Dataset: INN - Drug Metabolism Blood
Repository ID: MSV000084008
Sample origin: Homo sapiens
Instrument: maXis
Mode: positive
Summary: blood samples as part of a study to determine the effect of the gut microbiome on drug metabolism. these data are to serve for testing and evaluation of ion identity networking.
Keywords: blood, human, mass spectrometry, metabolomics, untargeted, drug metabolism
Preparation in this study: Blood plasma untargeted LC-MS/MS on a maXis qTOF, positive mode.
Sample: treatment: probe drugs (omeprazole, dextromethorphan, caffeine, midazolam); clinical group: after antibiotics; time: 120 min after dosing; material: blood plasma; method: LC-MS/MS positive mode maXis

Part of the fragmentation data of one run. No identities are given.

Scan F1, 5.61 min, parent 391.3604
# Product m/z	Height
80.947	8
96.089	11
148.992	9
170.990	8
223.064	8
230.939	9
265.213	9
305.845	7
359.291	9
391.359	100

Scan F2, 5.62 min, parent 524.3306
# Product m/z	Height
129.057	23
179.143	24
263.232	24
459.426	34
487.418	58
503.415	49
504.413	25
505.419	100
506.422	42
522.592	39

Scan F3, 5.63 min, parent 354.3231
# Product m/z	Height
75.025	10
99.062	24
117.072	28
145.108	14
195.110	13
289.253	9
313.113	10
313.296	51
331.304	100
332.298	16

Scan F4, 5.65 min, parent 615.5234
# Product m/z	Height
111.117	23
217.189	16
299.260	57
300.261	16
337.235	63
339.247	38
474.366	21
577.314	15
599.483	20
613.448	100

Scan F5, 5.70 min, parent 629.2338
# Product m/z	Height
316.711	10
331.105	100
332.106	22
343.103	22
355.073	17
371.103	27
372.111	12
431.084	9
445.125	9
629.231	35

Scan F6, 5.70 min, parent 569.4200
# Product m/z	Height
129.101	6
281.248	16
299.255	13
310.312	12
533.373	8
551.482	7
566.548	6
566.575	7
567.403	19
569.418	100

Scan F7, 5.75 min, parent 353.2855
# Product m/z	Height
79.021	48
97.093	36
117.077	36
149.102	38
193.195	43
239.091	38
307.099	31
331.304	100
332.309	60
337.341	51

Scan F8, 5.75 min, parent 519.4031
# Product m/z	Height
237.146	28
239.162	81
240.166	6
293.204	7
303.229	13
321.242	7
322.242	5
503.409	7
517.386	35
519.400	100

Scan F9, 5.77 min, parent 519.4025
# Product m/z	Height
237.145	5
239.162	100
240.167	15
257.170	3
293.209	2
303.231	27
304.241	2
377.265	3
517.384	8
519.403	85

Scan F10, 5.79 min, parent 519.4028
# Product m/z	Height
237.148	3
239.162	93
240.165	17
241.167	2
257.172	2
303.233	17
304.237	5
305.238	2
517.385	5
519.403	100

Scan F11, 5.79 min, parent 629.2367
# Product m/z	Height
299.140	5
331.102	100
332.107	28
333.110	5
343.103	48
344.109	6
356.078	6
627.374	6
627.460	6
629.236	70

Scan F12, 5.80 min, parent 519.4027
# Product m/z	Height
239.162	100
240.166	13
257.172	3
303.232	17
304.232	4
378.266	2
485.398	2
503.405	3
517.391	9
519.404	83
